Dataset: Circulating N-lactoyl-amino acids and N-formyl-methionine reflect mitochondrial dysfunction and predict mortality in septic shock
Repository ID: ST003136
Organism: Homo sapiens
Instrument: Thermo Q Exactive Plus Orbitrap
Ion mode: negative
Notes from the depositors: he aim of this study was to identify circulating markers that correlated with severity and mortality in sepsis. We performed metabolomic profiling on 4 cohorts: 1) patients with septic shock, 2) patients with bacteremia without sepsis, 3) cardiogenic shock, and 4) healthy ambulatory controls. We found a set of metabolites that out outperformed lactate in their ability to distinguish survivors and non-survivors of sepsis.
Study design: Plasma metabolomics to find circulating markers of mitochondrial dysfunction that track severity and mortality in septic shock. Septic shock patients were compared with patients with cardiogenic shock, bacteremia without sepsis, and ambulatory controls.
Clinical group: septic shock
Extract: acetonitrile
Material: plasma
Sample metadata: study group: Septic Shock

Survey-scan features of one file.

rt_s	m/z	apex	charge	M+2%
378	174.088	6.0e5	-	-
378	87.009	5.1e5	-	-
378	131.083	3.8e5	-	-
378	118.051	3.3e5	-	-
378	76.970	2.8e5	-	-
378	113.024	2.6e5	-	-
378	131.035	2.5e5	-	-
378	93.046	1.9e5	-	-
378	128.035	1.7e5	-	-
378	182.989	1.6e5	-	-
378	136.052	1.5e5	-	-
378	283.264	1.3e5	-	-
378	72.993	1.3e5	-	-
378	113.036	1.2e5	-	-
378	95.980	1.2e5	-	-
378	76.032	1.1e5	-	-
378	157.123	9.3e4	-	-
378	127.051	9.2e4	-	-
378	96.978	8.1e4	-	-
380	166.984	5.5e5	-	-
380	341.109	1.7e5	-	-
380	605.006	1.7e5	-	-
380	221.067	1.6e5	-	-
380	160.061	1.5e5	-	-
380	143.035	1.4e5	-	-
380	253.032	1.2e5	-	-
380	295.042	9.7e4	-	-
380	102.056	6.3e4	-	-
380	134.047	5.1e4	-	-
381	693.059	7.1e5	1	39
381	146.046	6.2e5	-	-
381	342.000	4.8e5	-	-
381	132.030	4.4e5	-	-
381	395.056	4.2e5	1	-
381	261.073	3.7e5	-	-
381	135.027	3.5e5	-	-
381	190.036	2.7e5	-	-
381	539.033	2.5e5	-	-
381	431.023	2.4e5	-	-
381	457.031	2.4e5	-	-
381	201.026	2.1e5	-	-
381	351.009	2.1e5	-	-
381	78.265	2.0e5	-	-
381	733.051	1.6e5	-	-
381	115.004	1.5e5	-	-
381	293.176	1.4e5	-	-
381	158.939	1.4e5	-	-
381	227.005	1.3e5	-	-
381	175.072	1.3e5	-	-
381	87.045	1.2e5	-	-
381	355.089	1.2e5	-	-
381	112.986	1.2e5	-	-
381	203.068	1.1e5	-	-
381	523.002	1.1e5	-	-
381	153.999	1.0e5	-	-
381	502.043	8.3e4	-	-
381	152.046	7.9e4	-	-
381	391.002	7.4e4	-	-
381	515.015	6.7e4	-	-
381	269.063	6.6e4	-	-
381	112.040	6.5e4	-	-
382	147.030	4.5e5	-	-
382	117.017	2.5e5	-	-
382	229.094	2.4e5	-	-
382	82.003	1.7e5	-	-
382	96.009	1.5e5	-	-
382	178.072	1.1e5	-	-
382	352.146	1.1e5	-	-
382	562.995	1.0e5	-	-
382	149.055	8.5e4	-	-
382	109.041	8.3e4	-	-
382	391.123	6.1e4	-	-
382	727.002	5.2e4	-	-
382	143.071	3.7e4	-	-
382	102.038	3.7e4	-	-
383	176.044	1.4e5	-	-
383	396.115	1.3e5	-	-
383	80.012	1.3e5	-	-
383	96.970	9.0e4	-	-
383	117.067	4.0e4	-	-
383	127.015	3.7e4	-	-
384	100.986	7.5e5	-	-
384	114.933	2.9e5	-	-
384	270.943	1.9e5	-	-
384	134.919	1.7e5	-	-
384	622.916	5.9e4	-	-
384	194.940	5.8e4	-	-
384	228.932	5.4e4	-	-
384	348.007	3.2e4	-	-
384	662.910	3.2e4	-	-
385	126.905	1.4e5	-	-
385	188.939	1.0e5	-	-
385	127.948	8.8e4	-	-
385	90.019	8.4e4	-	-
385	162.960	7.0e4	-	-
385	174.955	5.4e4	-	-
385	122.968	5.2e4	-	-
385	376.907	4.1e4	-	-
385	564.874	3.0e4	-	-
385	384.951	2.7e4	-	-
